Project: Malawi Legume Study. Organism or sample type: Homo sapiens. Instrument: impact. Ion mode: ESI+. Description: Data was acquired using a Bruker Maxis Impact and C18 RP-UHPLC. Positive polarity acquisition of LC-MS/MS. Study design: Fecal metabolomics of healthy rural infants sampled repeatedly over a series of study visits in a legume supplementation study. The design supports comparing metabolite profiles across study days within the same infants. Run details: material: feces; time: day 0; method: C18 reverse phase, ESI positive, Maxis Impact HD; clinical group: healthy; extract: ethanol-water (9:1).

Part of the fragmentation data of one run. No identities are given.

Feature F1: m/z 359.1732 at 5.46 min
+++ (>33%): 359.1729 | ++ (8-33%): 228.0591, 278.1447 | + (<8%): 85.0299, 97.0244, 130.0842, 156.0329, 293.0486, 311.0598, 350.1679

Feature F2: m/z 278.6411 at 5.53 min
+++ (>33%): 162.9473, 184.0746, 240.1002 | ++ (8-33%): 150.0391, 154.9440, 190.9618, 221.1143, 224.0338, 242.1162, 267.0909

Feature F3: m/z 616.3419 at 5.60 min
+++ (>33%): 243.9411, 245.9357, 287.9437, 309.9613, 313.2763, 329.9637, 413.9787, 533.3108, 540.0035, 616.3370

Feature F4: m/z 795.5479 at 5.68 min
+++ (>33%): 795.5458 | ++ (8-33%): 104.1070, 435.7231, 538.5135 | + (<8%): 134.0614, 263.0927, 313.2720, 510.3819, 516.2427, 720.6677

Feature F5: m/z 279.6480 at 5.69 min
+++ (>33%): 125.0007, 172.9492, 184.0744, 240.0951 | ++ (8-33%): 104.1039, 105.0726, 155.0177, 190.9627, 210.0919, 222.0796

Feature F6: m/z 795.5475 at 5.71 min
+++ (>33%): 795.5392 | ++ (8-33%): 538.5275 | + (<8%): 116.0679, 337.2632, 398.8654, 424.0104, 471.4883, 507.2373, 642.2811, 744.6347

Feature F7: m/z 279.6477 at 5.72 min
+++ (>33%): 81.0676, 86.0898, 104.1047, 125.0010, 136.9278, 172.9521, 181.0261, 184.0742, 210.0904, 240.0885

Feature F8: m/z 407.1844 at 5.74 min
+++ (>33%): 407.1841 | ++ (8-33%): 165.1238, 231.9490, 279.2315, 337.2040, 340.1838, 344.1120, 347.2239, 359.2503 | + (<8%): 172.8970

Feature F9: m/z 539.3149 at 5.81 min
+++ (>33%): 104.1062, 483.2456, 539.3119 | ++ (8-33%): 86.0959, 146.9860, 184.0745, 337.2028, 337.2710, 484.2619, 532.8984

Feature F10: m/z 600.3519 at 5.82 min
+++ (>33%): 337.2723 | ++ (8-33%): 188.0899, 337.2051, 338.2751, 473.2090, 516.3143, 564.3209, 579.2827, 582.3282, 600.3447

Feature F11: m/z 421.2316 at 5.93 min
+++ (>33%): 421.2323 | ++ (8-33%): 146.9809, 321.1413, 322.1465 | + (<8%): 85.0281, 221.0569, 289.0005, 332.2120, 334.0018, 410.2607

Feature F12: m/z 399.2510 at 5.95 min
+++ (>33%): 199.0749, 299.1617, 399.2548 | ++ (8-33%): 83.0835, 85.0311, 101.0954, 154.9450, 296.2897, 298.9852, 353.0290

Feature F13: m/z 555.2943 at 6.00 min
+++ (>33%): 155.0094, 313.2750, 393.2378, 537.2812 | ++ (8-33%): 156.0175, 184.0739, 239.2392, 317.0648, 394.2298, 555.2894

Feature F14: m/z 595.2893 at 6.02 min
+++ (>33%): 595.2847 | ++ (8-33%): 265.0074, 283.0180, 313.2704, 337.2840, 415.2237, 433.2216 | + (<8%): 120.9681, 314.2759, 416.2274

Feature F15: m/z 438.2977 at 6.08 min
+++ (>33%): 266.2840, 438.3016 | ++ (8-33%): 135.1123, 140.0702, 284.2977 | + (<8%): 155.0101, 259.3178, 267.2883, 405.3058, 417.6580

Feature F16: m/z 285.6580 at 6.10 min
+++ (>33%): 104.1046, 136.9325, 184.0739, 198.9702, 277.1553 | ++ (8-33%): 86.0952, 125.0000, 172.9525, 216.9816, 228.9793

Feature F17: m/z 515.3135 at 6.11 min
+++ (>33%): 104.1057, 459.2474, 515.3142 | ++ (8-33%): 86.0973, 146.9814, 184.0721, 313.2756, 460.2505 | + (<8%): 105.1107, 478.3251

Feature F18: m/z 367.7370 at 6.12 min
+++ (>33%): 184.0753, 228.9803, 232.8733, 257.1436, 277.1563, 286.1530, 331.2120 | ++ (8-33%): 112.9845, 275.1570, 307.7180

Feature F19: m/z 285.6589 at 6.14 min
+++ (>33%): 104.1059, 131.0008, 184.0726, 198.9659 | ++ (8-33%): 124.9977, 136.9300, 172.9489, 210.9722, 228.9702, 283.2963

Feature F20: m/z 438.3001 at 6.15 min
+++ (>33%): 266.2859, 438.2954 | ++ (8-33%): 267.2893 | + (<8%): 140.0730, 142.0280, 155.0084, 198.0501, 284.2797, 284.3012, 420.2898

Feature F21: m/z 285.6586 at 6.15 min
+++ (>33%): 104.1050, 154.9461, 172.9543, 180.9578, 184.0710, 198.9681, 210.9678, 213.9531, 216.9758, 228.9792

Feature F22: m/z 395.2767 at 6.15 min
+++ (>33%): 395.2794 | ++ (8-33%): 91.0396, 132.1092, 339.2487 | + (<8%): 81.0745, 277.1463, 286.1576, 296.0648, 337.1622, 338.1513

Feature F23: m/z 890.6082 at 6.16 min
+++ (>33%): 104.1076, 518.3237 | ++ (8-33%): 184.0739, 459.2560, 460.2553, 519.3339 | + (<8%): 204.0954, 339.2941, 586.2256, 671.4280

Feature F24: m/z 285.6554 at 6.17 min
+++ (>33%): 104.1103, 118.9221, 125.0003, 136.9293, 149.0142, 184.0679, 198.9715, 210.9671, 276.8344, 282.1700

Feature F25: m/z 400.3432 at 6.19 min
+++ (>33%): 400.3388 | ++ (8-33%): 85.0275, 111.9652, 205.1175, 283.2658, 358.0129, 379.7190, 398.2018, 398.3313 | + (<8%): 135.0785

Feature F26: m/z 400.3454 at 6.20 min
+++ (>33%): 400.3439 | ++ (8-33%): 85.0274, 86.0292, 115.9532, 336.8531, 351.1084, 382.0155, 384.8290, 396.8293 | + (<8%): 204.9253

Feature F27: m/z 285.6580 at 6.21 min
+++ (>33%): 184.0692, 220.0052 | ++ (8-33%): 90.9777, 100.1221, 104.0992, 138.0970, 167.0490, 198.9716, 250.2206, 256.0157

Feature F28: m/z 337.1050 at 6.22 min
+++ (>33%): 337.1062 | ++ (8-33%): 82.0728, 99.9884, 213.0138, 215.0158, 261.0866, 286.6923, 308.2490, 331.2219, 333.9028

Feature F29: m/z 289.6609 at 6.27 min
+++ (>33%): 158.0389, 180.9613, 184.0729, 240.0993, 240.1159, 277.1599 | ++ (8-33%): 104.1054, 106.0499, 216.9621, 267.8676

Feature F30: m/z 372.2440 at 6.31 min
+++ (>33%): 196.1125, 372.2457 | ++ (8-33%): 131.0003, 149.0123, 167.0249, 196.7708, 242.1365, 261.2227, 317.1663, 335.1930

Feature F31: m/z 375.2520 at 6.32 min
+++ (>33%): 375.2484 | + (<8%): 101.0608, 140.8484, 174.9437, 200.1701, 232.9720, 308.8582, 343.7901, 355.2019, 373.1568

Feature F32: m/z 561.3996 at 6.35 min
+++ (>33%): 561.3972 | + (<8%): 192.9588, 220.9529, 332.0980, 395.7185, 410.7582, 431.7833, 499.0500, 520.0501, 555.9359

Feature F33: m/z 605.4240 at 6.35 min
+++ (>33%): 605.4265 | ++ (8-33%): 104.1067, 184.0714, 317.1776, 431.7822, 456.7847, 457.2881 | + (<8%): 397.6669, 432.2826, 486.2714

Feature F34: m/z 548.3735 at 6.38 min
+++ (>33%): 372.2430, 372.7451 | ++ (8-33%): 149.0126, 196.1102, 317.1803, 335.1883 | + (<8%): 104.1043, 131.0007, 373.2442, 374.2417

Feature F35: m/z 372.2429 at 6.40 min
+++ (>33%): 372.2438 | ++ (8-33%): 149.0107, 161.1333, 196.1145, 227.1932, 261.2261, 317.1733, 319.2003, 335.1897, 354.3045

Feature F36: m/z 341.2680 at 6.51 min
+++ (>33%): 341.2650 | ++ (8-33%): 95.0825, 105.0396, 111.0433, 231.0330, 245.9107, 283.2633, 291.1956, 307.0293 | + (<8%): 180.8867

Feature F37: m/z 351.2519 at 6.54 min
+++ (>33%): 351.2537 | ++ (8-33%): 184.0722 | + (<8%): 89.0579, 112.1078, 149.0092, 167.0726, 191.0210, 311.1840, 319.9697, 349.2581

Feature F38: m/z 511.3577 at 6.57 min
+++ (>33%): 142.0252, 184.0734, 337.2721 | ++ (8-33%): 86.0966, 104.1062, 155.0158, 161.1379, 243.2087, 369.3577, 511.3503

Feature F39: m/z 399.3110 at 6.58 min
+++ (>33%): 399.3103 | ++ (8-33%): 85.0272, 149.1312, 397.2081 | + (<8%): 95.0863, 191.0458, 258.1555, 276.0901, 339.1997, 363.0747

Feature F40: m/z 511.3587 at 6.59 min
+++ (>33%): 104.1052, 142.0273, 184.0745 | ++ (8-33%): 86.0986, 185.0784, 327.2047, 327.2879, 337.2726, 369.3510, 370.3295

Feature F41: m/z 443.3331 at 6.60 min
+++ (>33%): 443.3329 | ++ (8-33%): 441.3845 | + (<8%): 121.1023, 183.1424, 220.1487, 222.1872, 361.0374, 384.9201, 390.0753, 394.0297

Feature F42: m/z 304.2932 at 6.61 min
+++ (>33%): 80.0481, 85.0999, 129.0686, 133.1025, 207.0629, 239.0862, 241.1700, 286.1107, 292.2285, 298.7952

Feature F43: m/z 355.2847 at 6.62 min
+++ (>33%): 355.2811 | ++ (8-33%): 95.0838, 118.9171, 123.9744, 165.1533, 245.2216, 276.0925, 295.2504, 331.2978, 338.3500

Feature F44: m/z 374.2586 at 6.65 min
+++ (>33%): 374.2586 | ++ (8-33%): 112.0278, 131.0027, 149.0123, 243.1444, 337.2054 | + (<8%): 95.0883, 167.0214, 206.1253, 355.2147

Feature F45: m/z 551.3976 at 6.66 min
+++ (>33%): 374.2597, 374.7611 | ++ (8-33%): 149.0137, 206.1258, 337.2058, 375.2641 | + (<8%): 197.1202, 243.1464, 319.1945

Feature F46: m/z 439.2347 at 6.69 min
+++ (>33%): 337.2058, 393.2246, 439.2386 | ++ (8-33%): 133.1060, 173.0281, 266.2798, 267.2885, 290.0324, 338.2068, 355.2155

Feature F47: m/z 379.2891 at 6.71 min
+++ (>33%): 377.2687

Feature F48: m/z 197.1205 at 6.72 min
+++ (>33%): 149.0112 | ++ (8-33%): 123.1162, 125.0936, 131.0044, 150.0124, 163.1456, 167.0247, 175.1488, 185.0304, 197.1178

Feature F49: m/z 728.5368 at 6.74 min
+++ (>33%): 374.2588, 377.2667 | ++ (8-33%): 337.2063, 374.7601, 378.2702, 551.3976, 551.8995 | + (<8%): 375.2614, 552.4008

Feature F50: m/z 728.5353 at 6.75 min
+++ (>33%): 374.2591, 377.2669 | ++ (8-33%): 337.2068, 374.7606, 378.2699, 551.3969, 551.9004 | + (<8%): 375.2611, 552.4011

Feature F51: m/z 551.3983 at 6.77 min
+++ (>33%): 374.2602, 374.7622 | ++ (8-33%): 337.2025 | + (<8%): 243.1409, 319.1930, 375.2668, 394.7717

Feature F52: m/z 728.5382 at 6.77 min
+++ (>33%): 377.2661 | ++ (8-33%): 374.2582, 374.7619, 378.2691, 551.3919, 551.8996

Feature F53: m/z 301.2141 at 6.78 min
+++ (>33%): 301.2134 | + (<8%): 146.0809, 152.9769, 167.0826, 184.0743, 197.1271, 207.1676, 243.1662, 299.2687

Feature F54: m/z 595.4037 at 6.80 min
+++ (>33%): 317.1802, 335.1894 | ++ (8-33%): 318.1836, 336.1945 | + (<8%): 337.1945

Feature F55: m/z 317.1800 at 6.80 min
+++ (>33%): 317.1764 | ++ (8-33%): 95.0888, 109.1001, 123.1134 | + (<8%): 105.0324, 187.0564, 269.1019, 279.2287, 297.1458, 310.1491

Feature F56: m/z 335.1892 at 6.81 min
+++ (>33%): 105.0667, 123.1202, 131.0502, 145.0140, 165.0244, 171.1234, 188.9226, 225.0400, 233.0868, 333.2735

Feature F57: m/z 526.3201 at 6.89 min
+++ (>33%): 184.0731, 524.3710 | ++ (8-33%): 341.2988 | + (<8%): 185.0763, 524.2851

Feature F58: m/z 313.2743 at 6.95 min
+++ (>33%): 313.2704 | ++ (8-33%): 111.1160, 149.0562, 273.2972 | + (<8%): 85.0974, 234.9912, 243.8977, 257.2220, 275.2584, 311.1808

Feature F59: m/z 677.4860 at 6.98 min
+++ (>33%): 538.5179, 677.4792 | ++ (8-33%): 184.0731, 536.5444, 539.4846, 539.5190 | + (<8%): 90.9757, 537.4694, 613.2759, 675.4858

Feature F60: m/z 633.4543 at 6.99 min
+++ (>33%): 633.4529 | ++ (8-33%): 104.0895, 232.9048, 275.0931, 303.2298, 449.6605 | + (<8%): 367.1706, 369.3509, 531.8359, 549.3213

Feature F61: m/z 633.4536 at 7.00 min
+++ (>33%): 633.4528 | ++ (8-33%): 104.1052, 546.3476 | + (<8%): 90.9797, 305.2477, 345.1949, 354.6763, 440.1333, 487.2856, 513.3111

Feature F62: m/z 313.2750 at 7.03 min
+++ (>33%): 313.2714 | ++ (8-33%): 81.0623, 198.9778, 209.0121, 257.2603 | + (<8%): 85.1004, 97.0635, 182.9362, 208.0521, 245.1554

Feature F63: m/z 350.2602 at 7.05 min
+++ (>33%): 350.2595 | ++ (8-33%): 121.0333, 122.0347, 131.0022, 182.1280, 223.0471, 239.2423, 295.1940, 313.2032, 331.2094

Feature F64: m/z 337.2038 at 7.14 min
+++ (>33%): 167.0162, 335.1636, 337.2037 | ++ (8-33%): 113.0633, 157.0121, 189.0047, 193.0498, 225.0352, 235.1013, 239.0597

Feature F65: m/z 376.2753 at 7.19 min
+++ (>33%): 376.2743 | ++ (8-33%): 149.0082, 223.0500, 265.2575, 321.2087, 339.2196, 357.2315, 358.2421 | + (<8%): 83.0840, 244.1582

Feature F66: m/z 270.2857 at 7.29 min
+++ (>33%): 80.9467, 85.0291, 105.0684, 122.1020, 141.9161, 197.1785, 229.2248, 233.2246, 253.2209, 254.2328

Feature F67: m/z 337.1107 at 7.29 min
+++ (>33%): 161.9637, 198.0127, 244.9560, 254.9939, 261.1652, 291.2066, 315.9988, 319.1619, 333.7477

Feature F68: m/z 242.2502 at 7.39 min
+++ (>33%): 242.2488 | ++ (8-33%): 123.0753, 157.0338, 220.9067, 230.9383 | + (<8%): 83.0830, 239.0009

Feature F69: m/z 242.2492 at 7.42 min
+++ (>33%): 242.2463 | ++ (8-33%): 85.1011, 178.9642, 182.8896, 225.2484 | + (<8%): 97.1013, 136.0513, 190.0145, 215.0930, 227.1608

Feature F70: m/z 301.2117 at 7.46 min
+++ (>33%): 301.2118 | ++ (8-33%): 258.2505 | + (<8%): 95.0851, 240.2363, 241.2296, 257.2441, 259.2551, 276.2611, 277.2562, 299.3552

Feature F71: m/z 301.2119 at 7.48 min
+++ (>33%): 301.2114 | ++ (8-33%): 258.2528 | + (<8%): 83.0865, 95.0845, 96.0914, 240.2415, 241.2448, 257.2491, 259.2523, 276.2623

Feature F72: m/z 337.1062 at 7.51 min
+++ (>33%): 337.1039 | ++ (8-33%): 324.1166, 331.2103, 332.2259 | + (<8%): 95.0814, 160.9524, 230.1383, 321.3171, 335.2252

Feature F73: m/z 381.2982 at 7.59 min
+++ (>33%): 357.1906, 381.2964 | ++ (8-33%): 174.9927, 185.0067, 189.0058, 203.0217, 338.3419, 341.1767, 359.1895, 379.2867

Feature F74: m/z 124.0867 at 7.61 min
+++ (>33%): 124.0855 | + (<8%): 74.9386

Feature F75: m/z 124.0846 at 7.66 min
+++ (>33%): 124.0866 | ++ (8-33%): 116.9719 | + (<8%): 83.0590, 102.9580, 107.0561

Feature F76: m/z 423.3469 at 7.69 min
+++ (>33%): 423.3436 | ++ (8-33%): 156.0709, 184.0753 | + (<8%): 146.0167, 223.0996, 288.9233, 332.2223, 403.8394, 421.1742, 421.2271

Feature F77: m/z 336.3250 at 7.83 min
+++ (>33%): 85.0275, 111.1136, 133.0448, 142.1168, 175.1488, 200.9563, 231.0028, 240.8488, 319.3021, 336.3206

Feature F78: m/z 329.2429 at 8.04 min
+++ (>33%): 329.2425 | ++ (8-33%): 268.2721, 286.2858 | + (<8%): 83.0487, 85.0921, 98.9820, 148.9839, 181.1617, 285.1702, 285.2742

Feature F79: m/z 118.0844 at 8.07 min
+++ (>33%): 118.0859 | ++ (8-33%): 76.9317 | + (<8%): 94.9434

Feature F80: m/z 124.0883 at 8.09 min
+++ (>33%): 124.0865 | + (<8%): 116.9719

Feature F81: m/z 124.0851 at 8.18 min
+++ (>33%): 124.0866 | ++ (8-33%): 123.0948 | + (<8%): 123.0513, 124.0555

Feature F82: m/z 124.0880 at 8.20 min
+++ (>33%): 124.0871 | + (<8%): 83.0593, 107.0657

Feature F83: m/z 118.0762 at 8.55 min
+++ (>33%): 76.9326, 94.9431

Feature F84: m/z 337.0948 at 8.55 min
+++ (>33%): 170.1512, 206.0832, 207.2166, 272.8814, 296.9953, 310.1424, 322.3232, 335.2517

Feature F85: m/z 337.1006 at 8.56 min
+++ (>33%): 80.9493, 81.0670, 128.1076, 143.1367, 207.0626, 221.1194, 257.2879, 272.1866, 274.8848, 308.9030

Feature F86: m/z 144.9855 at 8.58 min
+++ (>33%): 121.9655, 131.9616 | + (<8%): 103.0424, 116.9703, 117.9774

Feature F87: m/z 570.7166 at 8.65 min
+++ (>33%): 570.7192 | ++ (8-33%): 147.0126, 162.9070, 200.9217, 285.8213, 303.2047, 438.2924, 438.4222, 482.7888, 568.5605

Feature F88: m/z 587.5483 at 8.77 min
+++ (>33%): 587.5542 | ++ (8-33%): 177.1215, 352.8052, 352.8969, 420.7751, 585.4691 | + (<8%): 80.9507, 138.0572, 264.2673, 558.0181

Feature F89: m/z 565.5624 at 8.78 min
+++ (>33%): 226.9538, 282.2797, 310.3110, 311.3166 | ++ (8-33%): 158.9645, 184.8886, 283.2789, 309.3251, 346.7929, 563.3983

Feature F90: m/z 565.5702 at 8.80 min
+++ (>33%): 158.9651, 282.2784, 283.2805, 310.3112, 311.3155, 565.5657 | ++ (8-33%): 184.8874, 226.9556, 283.3120, 352.8003

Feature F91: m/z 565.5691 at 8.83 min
+++ (>33%): 282.2787, 310.3091, 565.5705 | ++ (8-33%): 226.9532, 281.2916, 299.3066, 309.3284, 311.3160, 327.3372, 352.8034

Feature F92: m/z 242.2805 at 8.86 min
+++ (>33%): 99.1167, 179.9799, 184.1823, 184.8890, 198.0755, 236.8767 | ++ (8-33%): 85.0978, 90.9791, 233.9027

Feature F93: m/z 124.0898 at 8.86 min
+++ (>33%): 124.0867 | ++ (8-33%): 123.0906 | + (<8%): 123.0642, 123.9565, 124.1205

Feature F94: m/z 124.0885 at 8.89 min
+++ (>33%): 124.0867 | + (<8%): 82.0591, 83.0563, 84.0401

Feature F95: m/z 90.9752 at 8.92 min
+++ (>33%): 88.0034, 88.5061

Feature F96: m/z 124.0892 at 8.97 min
+++ (>33%): 124.0867 | + (<8%): 82.0613, 83.0503, 111.0532, 115.9689, 116.9734, 122.0825

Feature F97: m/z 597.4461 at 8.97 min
+++ (>33%): 597.4523 | ++ (8-33%): 90.9751, 117.0892, 184.8862, 226.9495, 255.1642, 284.8116, 362.9303, 426.8052, 430.9218

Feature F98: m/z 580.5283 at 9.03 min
+++ (>33%): 184.8902, 562.5175, 580.5265 | ++ (8-33%): 80.9471, 243.9408, 342.7734, 563.5154, 577.3869, 577.4772, 578.7048

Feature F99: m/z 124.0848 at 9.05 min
+++ (>33%): 124.0870 | + (<8%): 83.0579, 84.0529, 116.9693

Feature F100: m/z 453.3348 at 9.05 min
+++ (>33%): 187.0366, 453.3336 | ++ (8-33%): 80.9459, 216.9234 | + (<8%): 284.8127, 287.9836, 288.1144, 337.8576, 351.1974, 451.7489
